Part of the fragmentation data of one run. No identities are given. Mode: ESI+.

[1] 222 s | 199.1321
174.975 999
138.955 516
176.983 501
156.973 394
140.962 330
175.988 323
158.972 281
175.970 197
134.945 180
122.948 138
194.910 138
144.084 131
178.078 131
123.016 126
155.982 118
170.962 118
151.934 116
192.983 114
106.068 113
78.985 111
152.948 109
131.034 108
176.899 103
194.996 101
124.920 99
147.983 98
96.942 96
166.961 96

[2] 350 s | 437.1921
437.193 999
307.840 186
343.887 156
279.973 139
327.884 139
355.414 135
339.214 134
244.971 130
272.155 130
290.834 128
330.379 128
376.345 128
248.935 126
379.851 124
208.112 122
389.846 122
390.861 122
403.800 122
271.926 119
330.925 119
149.134 117
299.905 117
299.158 115
299.367 115
313.875 115
330.878 115
363.885 115
164.918 113

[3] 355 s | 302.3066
302.305 999
88.078 212
284.294 145
269.924 119
194.913 118
240.934 93
237.907 87
240.129 87
151.979 86
102.093 84
221.925 84
213.923 81
252.932 80
254.186 78
299.896 76
235.925 75
84.938 74
87.030 71
230.929 71
251.906 70
281.936 69
257.132 67
180.100 66
213.850 66
145.014 65
171.011 64
244.151 64
258.281 64

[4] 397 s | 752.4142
201.124 999
231.082 701
129.104 592
200.104 485
474.164 386
315.130 364
298.105 335
286.145 323
248.110 314
376.262 312
284.159 300
101.072 290
475.167 290
199.183 267
456.152 259
86.100 249
244.093 247
385.212 243
588.256 243
623.317 240
189.090 236
203.079 214
587.248 210
229.115 199
228.172 197
232.091 195
457.147 195
559.252 185

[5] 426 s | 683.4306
683.432 999
512.760 54
476.924 47
382.428 45
488.854 43
374.907 43
456.904 43
554.734 41
548.776 40
345.256 38
243.119 37
498.855 37
93.016 35
271.151 35
463.732 35
650.720 35
486.777 35
530.805 34
168.147 33
575.088 33
375.235 33
393.035 33
499.193 33
638.044 33
289.168 32
530.938 32
209.123 31
315.189 31

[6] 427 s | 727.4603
727.460 999
378.848 75
548.757 73
185.053 66
152.069 66
457.839 66
436.825 59
488.823 59
158.958 56
448.820 56
301.083 55
616.625 54
582.731 53
541.715 52
271.159 52
344.112 52
501.256 52
394.412 51
610.721 51
196.961 50
328.330 50
391.197 50
564.166 50
320.859 47
142.949 46
417.192 45
335.180 45
238.107 44

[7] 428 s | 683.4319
683.432 999
357.232 65
191.982 57
381.270 51
319.102 49
553.506 49
495.465 48
407.496 47
507.767 47
554.425 44
140.071 44
199.090 44
411.817 44
614.775 44
530.751 41
421.830 41
447.835 41
218.929 40
323.875 40
456.832 40
433.248 39
547.366 39
500.296 38
417.010 38
430.827 38
487.844 38
158.988 37
276.118 37

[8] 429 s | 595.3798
595.382 999
301.137 55
312.152 47
323.271 39
391.858 37
405.828 36
235.116 34
281.065 34
112.054 33
331.164 32
181.099 32
390.839 32
113.060 32
263.209 31
407.207 30
425.906 30
196.019 30
420.830 30
313.214 29
352.870 29
57.067 29
366.335 29
116.068 28
130.026 28
297.118 28
503.748 28
227.067 27
433.194 27

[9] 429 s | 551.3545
551.354 999
199.097 36
466.244 36
465.259 34
171.061 32
340.236 29
222.900 28
327.225 28
398.830 26
302.143 24
266.330 24
518.801 24
116.043 24
323.757 24
433.997 24
453.875 23
188.065 23
329.318 23
537.877 23
345.237 22
361.874 22
456.806 22
139.070 21
194.933 21
233.069 21
436.851 21
473.375 20
294.063 20

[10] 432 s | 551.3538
551.355 999
345.241 60
399.370 51
465.251 49
208.867 46
345.180 46
380.858 46
97.029 45
127.037 45
331.196 44
389.853 44
253.014 42
323.871 41
342.896 41
167.141 40
354.837 37
231.085 36
339.228 36
522.615 35
149.134 35
342.675 35
357.229 34
426.410 34
270.322 34
277.216 34
287.969 34
177.007 33
218.077 33

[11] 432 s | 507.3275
507.329 999
155.072 106
381.191 80
230.101 55
247.748 54
202.122 53
316.801 52
200.109 51
256.884 51
306.060 51
312.893 51
201.100 51
243.128 51
280.692 51
454.031 51
421.219 48
166.099 47
90.994 46
321.232 45
423.227 45
482.982 45
377.815 44
406.481 43
247.076 42
166.196 41
432.851 41
342.841 41
357.234 41

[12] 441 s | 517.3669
517.371 999
258.898 163
422.328 160
200.073 158
327.038 158
329.892 158
382.832 143
411.063 139
218.950 132
342.201 132
352.172 130
316.989 128
390.981 128
152.064 126
359.258 124
431.339 124
389.234 121
441.798 119
459.470 119
377.225 117
301.145 115
300.897 113
350.875 113
418.826 113
431.038 113
276.892 111
321.190 111
340.901 108

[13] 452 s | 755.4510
755.461 999
284.160 410
244.094 337
248.110 314
201.125 298
158.968 285
86.100 275
229.121 248
569.297 221
228.172 214
184.110 210
200.103 200
315.129 189
245.102 187
129.102 185
343.206 183
155.087 179
84.086 169
231.082 164
216.103 160
160.040 158
203.087 156
231.252 150
352.206 144
429.187 144
315.187 142
256.168 139
294.156 139

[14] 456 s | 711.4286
711.430 999
434.064 150
577.250 150
552.209 138
171.026 132
707.904 122
707.491 118
454.777 111
483.271 111
515.311 111
535.956 111
564.804 111
330.889 109
371.206 109
347.243 107
553.064 107
708.525 107
578.770 104
136.924 102
493.820 102
580.770 102
345.925 100
158.970 98
438.311 98
602.792 97
373.934 93
579.755 93
652.105 93

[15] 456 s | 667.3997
667.404 999
504.735 162
440.804 128
449.874 121
474.224 116
485.796 116
337.211 111
514.996 111
436.785 109
498.794 109
149.069 107
546.757 107
298.879 100
465.734 98
622.018 98
199.054 97
489.321 93
254.109 91
319.227 91
485.170 91
512.846 90
574.750 90
365.214 88
547.561 88
593.744 88
264.219 86
446.830 84
450.810 84

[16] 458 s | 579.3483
579.350 999
301.140 134
239.163 95
163.006 93
219.082 93
308.852 87
318.205 85
327.204 83
385.166 83
385.232 83
239.093 81
454.214 81
467.095 79
240.876 78
307.226 77
391.913 77
311.208 75
233.091 74
300.959 73
316.866 73
155.070 71
302.146 71
281.919 70
312.882 70
382.832 70
511.798 70
536.970 70
541.411 70

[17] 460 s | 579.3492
579.352 999
301.143 193
568.249 82
343.924 81
321.893 77
121.060 71
396.836 70
446.809 69
502.281 68
337.105 67
141.051 66
494.788 64
129.106 63
459.845 62
327.056 59
238.079 58
294.862 58
576.416 57
278.854 56
164.938 55
443.814 55
271.153 54
278.230 54
492.677 54
408.203 53
294.183 52
315.123 52
401.846 52

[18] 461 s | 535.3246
535.320 999
303.185 388
199.057 215
285.175 173
286.184 135
532.396 115
355.217 106
421.479 92
222.909 87
399.856 82
185.039 80
281.146 79
262.135 73
369.092 73
531.392 70
218.944 69
257.030 69
248.156 68
250.176 68
170.995 65
253.043 65
343.217 65
345.193 65
205.004 64
255.163 64
310.798 63
164.877 62
354.138 62

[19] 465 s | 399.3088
399.308 999
379.312 182
232.942 134
144.113 118
351.184 98
301.143 94
321.333 89
340.211 87
309.174 85
243.130 84
303.170 84
343.224 82
98.987 81
298.203 81
362.869 81
359.202 79
214.941 76
380.234 76
262.924 75
191.149 74
397.248 74
309.223 72
115.968 71
313.189 71
125.046 69
285.176 69
362.082 69
373.081 68

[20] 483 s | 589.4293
589.429 999
301.140 103
370.211 82
346.029 72
188.050 71
308.912 66
109.067 65
111.124 65
216.931 65
396.939 65
164.931 63
531.214 63
555.128 63
362.189 62
431.203 62
381.865 60
287.225 59
312.068 58
433.265 57
437.276 57
292.202 54
478.302 54
555.170 54
317.210 53
359.869 53
446.935 53
329.199 52
371.237 51

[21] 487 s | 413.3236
413.324 999
222.909 82
217.086 72
255.086 67
257.151 66
313.203 59
371.206 58
323.861 57
216.048 56
278.927 54
307.052 54
279.056 53
387.252 51
217.066 50
299.117 50
331.222 50
369.164 50
345.242 49
121.018 48
343.232 48
369.225 47
119.086 46
178.896 46
295.200 46
357.238 46
365.229 46
156.066 45
385.248 44

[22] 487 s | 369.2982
369.298 999
324.325 236
327.229 229
125.033 122
243.943 119
121.092 114
239.935 110
310.977 105
295.193 103
135.079 102
200.977 100
119.086 98
125.060 98
109.100 96
285.193 96
124.126 90
341.238 90
330.271 88
232.129 86
359.247 86
188.162 84
328.231 84
279.119 83
240.872 81
367.272 81
282.701 79
339.236 79
182.957 77

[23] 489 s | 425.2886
425.286 999
325.331 159
360.855 143
240.915 135
324.337 117
341.240 106
408.858 106
331.298 100
285.039 95
337.777 94
391.858 94
110.105 92
355.216 91
423.309 88
269.910 86
289.114 86
299.130 86
395.198 86
356.198 83
349.224 82
104.964 80
297.211 79
313.178 79
377.171 79
222.909 77
262.899 77
200.059 76
344.839 76

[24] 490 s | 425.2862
425.288 999
360.852 145
222.909 143
324.331 134
145.024 124
198.992 111
291.115 106
379.254 104
423.285 102
228.022 98
289.162 98
311.225 98
300.879 97
313.207 95
189.019 93
220.131 91
244.931 91
361.183 91
295.200 90
325.333 90
331.877 88
223.934 84
354.186 79
172.995 77
418.928 75
240.943 73
381.251 73
419.168 72

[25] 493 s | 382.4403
382.442 999
214.256 207
263.089 73
215.257 68
238.171 58
259.247 58
186.225 56
112.039 55
129.048 51
206.024 50
332.221 47
365.290 46
380.126 46
299.299 44
269.117 42
132.994 40
212.176 40
253.166 40
307.185 40
147.080 40
245.112 40
339.225 40
133.060 39
301.204 39
337.193 39
213.240 36
273.025 36
339.163 36

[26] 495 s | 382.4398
382.440 999
214.249 93
202.864 62
252.856 59
254.138 59
315.148 57
325.185 57
129.050 56
324.325 55
212.248 54
275.201 54
252.920 52
277.253 50
97.099 48
242.919 48
112.022 48
236.102 48
242.291 48
280.909 48
145.046 46
271.091 46
330.379 46
337.189 46
263.125 45
295.217 44
296.181 44
343.214 44
169.082 43

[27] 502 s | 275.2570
191.087 999
178.078 647
203.087 638
179.085 596
117.072 499
205.104 494
218.111 419
91.057 370
204.093 356
233.133 355
190.077 274
155.089 261
105.073 260
217.099 236
192.093 220
231.115 217
129.073 164
115.056 160
152.064 142
273.218 142
119.088 133
128.065 131
185.875 127
121.090 120
67.981 113
84.084 111
136.181 109
133.122 106

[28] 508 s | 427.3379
427.338 999
316.133 72
313.206 70
158.969 65
174.110 64
80.951 59
123.120 59
295.192 56
251.054 55
147.949 54
425.360 54
221.108 53
288.819 53
200.098 52
320.869 52
335.340 52
165.017 49
173.143 49
360.223 49
229.902 48
98.010 47
95.088 46
333.192 45
191.110 42
213.010 42
259.093 42
339.195 42
369.366 42

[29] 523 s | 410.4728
410.472 999
242.284 179
214.253 87
141.004 63
333.348 60
327.160 58
164.938 56
270.325 50
277.080 49
286.911 49
345.227 49
185.919 48
217.048 48
373.235 48
240.920 47
258.885 46
293.852 45
345.197 45
404.052 45
175.003 44
341.275 44
408.721 44
339.148 43
374.292 42
289.821 41
357.696 41
171.034 40
243.288 40

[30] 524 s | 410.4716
410.472 999
214.255 161
215.254 102
242.283 101
66.891 55
195.168 55
254.173 51
351.028 50
311.116 48
408.269 48
276.039 47
347.128 47
349.153 47
360.005 47
164.935 45
200.931 44
218.938 44
285.213 44
222.138 44
301.148 44
313.206 43
136.866 41
212.237 41
133.106 40
216.258 40
328.232 40
339.236 40
359.239 40

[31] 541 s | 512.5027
256.264 999
283.265 758
512.506 480
284.265 244
257.268 219
228.230 94
246.239 75
97.105 74
230.249 68
149.061 66
89.084 63
254.268 62
137.061 58
235.168 58
278.190 57
284.854 55
311.301 53
267.109 52
474.358 52
119.088 51
185.889 51
274.278 51
251.984 51
418.346 51
241.008 49
255.197 48
255.243 48
329.242 48

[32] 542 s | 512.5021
256.264 999
512.504 879
283.264 861
257.268 265
284.267 218
228.234 175
327.228 88
229.237 85
311.295 83
90.083 71
52.074 67
102.092 65
246.247 63
312.300 63
88.077 61
149.076 59
217.089 59
227.201 59
234.081 59
247.246 57
112.965 55
255.115 55
271.143 55
278.206 54
140.879 54
212.239 54
54.958 51
279.907 51

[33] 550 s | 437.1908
437.195 999
327.228 362
184.888 334
433.062 245
214.252 242
242.285 242
162.996 198
423.187 195
107.967 192
301.138 189
86.059 181
213.098 178
204.072 173
245.124 167
301.045 167
397.169 167
128.956 161
355.212 161
313.217 159
417.379 159
198.012 153
311.212 153
268.302 147
201.132 139
215.262 139
301.221 136
348.125 136
161.096 134

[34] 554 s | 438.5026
438.503 999
242.288 119
149.026 79
174.993 58
303.073 56
278.923 54
429.257 53
326.169 50
436.034 50
302.852 49
184.893 48
164.005 46
270.322 46
366.686 46
150.139 45
267.122 45
327.230 45
370.147 44
222.912 43
301.207 43
363.177 43
397.264 43
214.258 42
383.373 41
329.242 40
326.223 39
373.197 38
396.801 38

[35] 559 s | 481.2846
481.284 999
184.891 165
82.951 157
365.237 141
349.774 139
310.353 137
315.023 135
345.198 135
235.049 122
345.244 118
369.103 116
401.113 114
257.104 112
325.183 108
175.001 102
346.207 98
463.416 98
149.998 96
238.190 96
240.907 96
298.870 94
435.266 94
446.154 94
479.250 94
251.102 88
211.040 86
368.355 86
479.521 86

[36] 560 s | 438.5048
438.502 999
149.023 113
135.121 111
159.041 100
270.319 92
305.129 91
373.236 90
242.288 88
97.105 83
158.966 83
210.073 83
329.116 80
300.167 77
241.988 76
373.309 76
428.499 76
436.449 76
279.193 74
299.117 73
301.049 73
301.142 71
379.091 71
436.292 71
184.894 69
341.173 69
370.663 69
390.223 69
200.856 66

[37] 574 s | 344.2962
344.294 999
328.264 147
314.256 106
102.020 105
106.077 75
170.032 74
187.073 74
231.161 74
342.260 73
143.091 71
297.815 70
219.860 65
262.226 64
135.049 63
185.169 63
192.065 63
161.040 61
208.104 60
100.010 55
246.189 55
204.137 52
284.143 52
312.261 52
329.199 52
250.787 50
300.097 50
301.170 50
105.032 48

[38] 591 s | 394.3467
394.347 999
134.099 199
323.262 63
322.255 29
135.102 27
324.262 27
252.172 10
158.966 10
143.089 9
336.265 9
392.330 9
349.230 8
351.199 7
355.152 7
380.816 7
323.314 7
106.070 7
284.720 7
374.096 7
119.080 7
163.072 7
204.222 7
135.007 6
329.769 6
93.025 6
256.075 6
323.128 6
136.102 6

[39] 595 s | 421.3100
421.310 999
365.251 265
309.185 159
93.075 139
279.159 137
314.101 135
321.146 132
158.973 120
146.982 115
368.259 113
379.227 107
247.082 105
254.122 101
301.152 101
329.238 101
222.911 100
184.891 96
186.994 96
254.160 96
366.243 95
287.804 93
121.079 90
292.022 90
419.258 88
182.095 85
354.096 85
195.041 83
171.112 81

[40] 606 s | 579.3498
579.347 999
148.984 178
286.814 178
139.038 176
228.969 155
227.087 152
284.809 150
576.333 145
576.437 145
190.973 143
150.929 138
411.188 136
189.068 131
533.107 131
304.803 128
158.966 126
188.902 126
164.936 124
214.077 121
184.893 114
189.109 114
535.432 114
107.969 112
315.183 109
330.047 107
577.436 107
577.565 107
184.974 105

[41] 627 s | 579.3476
579.349 999
246.115 183
328.229 176
90.984 149
344.223 140
111.048 122
178.904 120
233.148 112
217.048 108
308.077 108
273.055 107
167.998 103
315.138 97
445.050 97
242.984 93
243.077 93
221.002 91
135.007 90
169.957 88
234.130 88
318.999 86
239.123 83
311.187 83
530.494 83
552.218 83
317.074 80
331.030 80
460.685 80

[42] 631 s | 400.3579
400.355 999
233.076 83
122.074 77
310.190 76
355.205 71
173.131 69
309.202 68
134.062 61
311.204 61
172.130 60
235.016 60
172.169 58
184.903 56
194.129 56
380.265 56
213.130 55
361.141 55
380.320 55
237.019 54
244.172 54
284.258 54
300.225 54
313.953 54
323.335 54
331.210 53
175.993 52
232.135 52
244.813 52

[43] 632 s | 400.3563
400.359 999
162.998 162
233.081 151
357.182 114
172.134 85
101.071 84
297.202 79
357.241 77
189.058 74
355.272 73
361.195 72
345.250 71
379.318 70
116.073 68
332.961 68
90.974 67
263.183 67
196.025 66
158.967 63
193.012 63
284.263 63
157.097 62
259.125 62
135.010 60
183.065 60
301.159 60
244.857 58
273.147 58

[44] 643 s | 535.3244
535.323 999
162.996 144
158.960 136
167.100 115
260.265 107
175.016 104
188.926 104
339.181 97
147.116 96
210.996 96
366.947 90
135.004 88
174.995 88
284.817 88
365.224 88
533.368 88
354.979 86
409.175 86
146.909 85
271.054 85
226.066 83
324.193 83
362.052 83
533.328 82
322.231 80
508.241 80
107.087 77
228.097 75

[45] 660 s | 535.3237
535.324 999
163.002 255
533.370 207
119.017 138
173.990 119
158.972 117
271.159 117
421.262 114
255.065 107
226.949 102
240.922 102
269.081 100
319.109 98
146.916 96
190.904 96
254.182 96
256.259 96
487.809 96
249.793 95
257.043 95
401.140 95
345.205 93
532.343 93
489.320 91
90.983 90
239.046 86
301.213 83
244.891 81

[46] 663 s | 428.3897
428.387 999
93.083 102
90.978 87
187.076 86
107.910 85
361.170 83
159.004 76
293.127 74
426.773 74
371.222 70
226.031 69
255.061 68
412.353 68
184.985 65
219.021 65
307.056 65
365.339 64
311.294 63
353.894 63
381.348 63
241.045 62
292.120 62
313.041 61
317.198 61
362.173 61
156.984 58
294.906 58
299.199 58

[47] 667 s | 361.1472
361.147 999
158.969 274
359.204 225
226.951 162
212.109 158
269.124 150
255.153 144
238.073 132
151.027 128
303.187 118
219.948 115
237.013 115
250.223 111
295.087 111
317.248 111
193.008 109
333.207 109
201.047 107
221.004 101
221.993 101
258.178 101
176.978 99
325.361 99
315.268 97
149.091 93
223.973 89
359.238 89
263.066 85

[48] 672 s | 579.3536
579.351 999
343.228 200
373.234 186
182.117 150
244.133 115
275.049 115
513.081 115
163.110 113
327.230 111
339.185 111
562.026 111
201.047 110
482.289 110
341.088 108
437.183 108
261.750 106
270.192 106
165.002 104
217.072 104
382.242 104
374.227 102
412.407 102
577.402 102
213.008 100
227.126 100
318.950 100
215.023 94
271.130 94

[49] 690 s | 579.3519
579.352 999
327.229 185
119.088 154
271.120 152
296.044 141
171.008 126
224.030 124
287.117 122
427.151 119
125.053 115
374.247 115
368.134 113
163.103 109
243.084 109
183.103 107
387.076 107
199.057 106
373.229 106
396.235 106
577.475 100
344.234 98
439.199 96
230.050 93
255.055 93
535.299 93
149.016 91
220.996 91
393.990 91

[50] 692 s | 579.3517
579.349 999
327.226 165
373.233 97
172.040 87
148.992 78
111.049 72
307.019 68
184.027 65
278.092 65
383.145 65
442.309 65
369.165 64
247.090 61
539.061 60
195.003 59
242.115 59
255.062 59
327.914 59
229.069 57
535.293 56
374.233 55
443.140 55
284.138 54
306.970 54
162.913 53
257.117 53
471.774 53
410.283 52

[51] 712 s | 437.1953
437.193 999
163.001 203
90.978 161
245.196 137
345.116 130
411.132 130
389.195 126
206.990 118
214.257 114
435.196 114
146.989 112
171.000 112
171.037 112
226.961 106
327.227 106
185.028 103
158.968 101
283.106 101
169.098 99
301.045 99
135.003 91
332.000 91
377.171 91
255.062 89
408.480 89
146.024 87
195.080 87
247.092 87

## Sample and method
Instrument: maXis
Run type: blank
Method: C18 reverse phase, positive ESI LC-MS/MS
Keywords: Metabolomics
MassIVE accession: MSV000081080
